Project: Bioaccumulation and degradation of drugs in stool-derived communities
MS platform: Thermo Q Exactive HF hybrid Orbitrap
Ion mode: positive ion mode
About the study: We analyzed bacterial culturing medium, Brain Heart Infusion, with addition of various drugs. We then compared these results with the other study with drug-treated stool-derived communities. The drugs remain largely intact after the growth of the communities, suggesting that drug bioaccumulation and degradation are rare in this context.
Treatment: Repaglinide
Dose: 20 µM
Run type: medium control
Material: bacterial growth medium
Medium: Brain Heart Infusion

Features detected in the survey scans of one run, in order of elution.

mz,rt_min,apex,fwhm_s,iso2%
118.1229,1.53,1.8e6,7,-
218.0847,1.53,9.7e5,9,-
198.0875,1.53,6.6e5,7,-
183.0766,1.53,5.7e5,7,-
268.1487,1.53,3.8e5,9,-
84.0812,1.54,2.1e6,4,-
61.0402,1.54,1.8e6,18,-
142.1227,1.54,1.1e6,11,-
181.0608,1.54,1.1e6,7,-
426.1906,1.55,9.4e5,4,-
287.1636,1.55,6.2e5,6,-
419.3156,1.55,3.1e5,21,-
104.1073,1.55,4.4e6,7,-
130.0864,1.55,3.6e6,9,-
267.1454,1.55,3.2e6,8,-
194.1541,1.55,1.6e6,69,-
181.0972,1.55,1.6e6,8,-
332.2003,1.55,1.2e6,4,-
290.1534,1.55,8.9e5,6,-
130.1228,1.55,8.4e5,8,-
558.2927,1.55,4.5e5,7,-
61.2732,1.55,4.2e5,6,-
428.1522,1.55,3.2e5,6,-
74.0969,1.56,3.2e6,7,-
154.0864,1.56,2.9e6,8,-
154.0976,1.56,2.0e6,6,-
145.0761,1.56,1.5e6,5,-
366.1850,1.56,9.6e5,3,-
150.0915,1.56,8.3e5,14,-
134.0966,1.56,5.7e5,7,-
305.1530,1.56,5.5e5,3,-
71.0861,1.56,5.1e5,7,-
202.1802,1.56,4.9e5,19,-
199.1443,1.56,3.3e5,10,-
89.1158,1.57,9.2e5,10,-
227.0814,1.57,8.9e5,12,-
225.1234,1.57,8.3e5,22,-
154.0500,1.57,4.8e5,4,-
273.1236,1.57,4.5e5,5,-
433.1752,1.57,3.3e5,7,-
120.0657,1.57,3.2e5,17,-
234.1337,1.57,3.2e5,8,-
191.0486,1.58,2.6e6,6,-
111.0556,1.58,2.2e6,10,-
121.0763,1.58,1.9e6,5,-
98.0968,1.58,1.3e6,6,-
230.0482,1.58,1.1e6,5,-
144.1020,1.58,7.0e5,10,-
101.1077,1.59,1.1e6,8,-
380.1501,1.60,1.4e6,3,-
228.1343,1.60,6.6e5,7,-
361.1734,1.60,5.4e5,3,-
350.1693,1.60,3.3e5,17,-
148.0969,1.60,3.8e6,9,-
259.1442,1.60,8.8e5,12,-
623.3403,1.60,8.7e5,7,-
273.1598,1.60,5.3e5,6,-
224.9958,1.60,3.7e5,9,-
192.1496,1.60,3.6e5,5,-
256.1181,1.60,3.2e5,18,-
94.0655,1.61,4.5e6,5,-
141.1023,1.61,2.4e6,6,-
211.1078,1.61,1.9e6,3,-
237.1598,1.61,1.7e6,7,-
439.2554,1.61,5.6e5,9,-
345.2133,1.61,4.7e5,6,-
236.1645,1.61,4.3e5,6,-
423.1319,1.61,3.8e5,3,-
111.0556,1.62,2.7e6,2,-
195.1493,1.62,1.8e6,7,-
212.1282,1.62,1.3e6,10,-
209.1285,1.62,1.2e6,9,-
107.0706,1.62,1.1e6,70,-
257.1284,1.62,9.1e5,6,-
113.1076,1.62,8.3e5,7,-
155.1179,1.62,8.0e5,7,-
154.1057,1.62,6.4e5,7,-
188.1646,1.62,5.0e5,8,-
185.0921,1.62,5.0e5,7,-
139.1230,1.62,4.8e5,12,-
250.1287,1.62,4.3e5,8,-
98.0717,1.62,3.8e5,9,-
215.9955,1.62,3.7e5,4,-
645.3217,1.62,3.6e5,8,-
315.1704,1.62,3.5e5,13,-
139.9634,1.62,3.3e5,14,-
570.3136,1.62,1.2e6,3,-
383.1674,1.62,4.0e5,4,-
463.2415,1.63,2.2e6,4,-
136.5077,1.63,6.6e5,2,-
135.6181,1.63,6.2e5,2,-
539.1801,1.63,6.1e5,4,-
204.0868,1.63,5.5e5,9,-
84.0812,1.64,2.4e6,3,-
315.1452,1.64,1.1e6,7,-
277.0133,1.64,1.0e6,5,-
374.1744,1.64,7.9e5,5,-
235.9866,1.64,7.2e5,5,-
417.0958,1.64,5.0e5,4,-
592.2953,1.64,4.8e5,3,-
